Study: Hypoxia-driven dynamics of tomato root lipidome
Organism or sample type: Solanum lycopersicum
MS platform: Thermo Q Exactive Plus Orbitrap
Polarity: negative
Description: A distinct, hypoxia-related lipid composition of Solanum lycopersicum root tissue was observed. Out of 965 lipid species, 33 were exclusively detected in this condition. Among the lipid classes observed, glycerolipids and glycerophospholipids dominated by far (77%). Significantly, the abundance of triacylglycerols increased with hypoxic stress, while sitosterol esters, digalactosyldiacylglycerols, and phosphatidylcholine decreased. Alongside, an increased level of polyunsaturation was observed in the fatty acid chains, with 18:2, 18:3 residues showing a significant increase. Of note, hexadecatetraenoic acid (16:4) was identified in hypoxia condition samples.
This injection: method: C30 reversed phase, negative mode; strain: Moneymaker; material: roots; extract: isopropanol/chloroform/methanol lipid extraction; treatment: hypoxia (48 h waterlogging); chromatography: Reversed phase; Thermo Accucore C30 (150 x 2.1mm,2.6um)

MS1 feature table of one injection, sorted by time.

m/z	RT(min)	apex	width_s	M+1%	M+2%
293.049	27.27	8.0e4	13	-	-
243.853	27.27	7.3e4	25	-	-
280.898	27.30	4.4e5	21	-	-
234.924	27.32	1.2e5	21	-	-
112.980	27.34	2.1e5	20	-	-
112.946	27.38	2.1e5	21	-	-
113.023	27.40	2.1e5	2	-	-
943.761	27.42	4.5e5	5	59	20
146.922	27.42	8.0e4	6	-	-
825.735	27.45	5.6e4	8	72	23
112.945	27.47	1.7e5	6	-	-
146.922	27.47	7.6e4	3	-	-
313.079	27.48	7.6e4	5	-	-
113.023	27.49	2.0e5	5	-	-
149.936	27.54	2.5e5	80	-	-
146.922	27.54	1.0e5	25	-	-
264.934	27.54	1.0e5	9	-	-
129.975	27.54	7.8e4	8	-	-
154.973	27.57	2.7e5	18	-	-
195.024	27.57	1.9e5	19	-	-
112.980	27.62	2.2e5	27	-	-
143.034	27.62	6.3e4	352	-	-
112.946	27.64	2.1e5	9	-	-
797.740	27.66	5.6e4	5	-	-
112.945	27.67	1.5e5	12	-	-
348.886	27.67	7.2e4	16	-	-
983.793	27.69	2.4e5	8	63	28
112.981	27.69	2.0e5	20	-	-
131.070	27.69	7.8e4	515	-	-
281.898	27.69	5.9e4	16	-	-
113.023	27.72	2.2e5	20	-	-
293.049	27.72	9.3e4	16	-	-
165.836	27.72	8.7e4	16	-	-
239.060	27.72	8.3e4	6	-	-
113.023	27.79	2.2e5	12	-	-
983.792	27.89	1.3e5	6	53	-
158.990	27.89	9.1e4	96	-	-
145.922	27.93	3.8e5	46	-	-
259.901	27.93	6.4e4	40	-	-
113.023	27.95	2.6e5	7	-	-
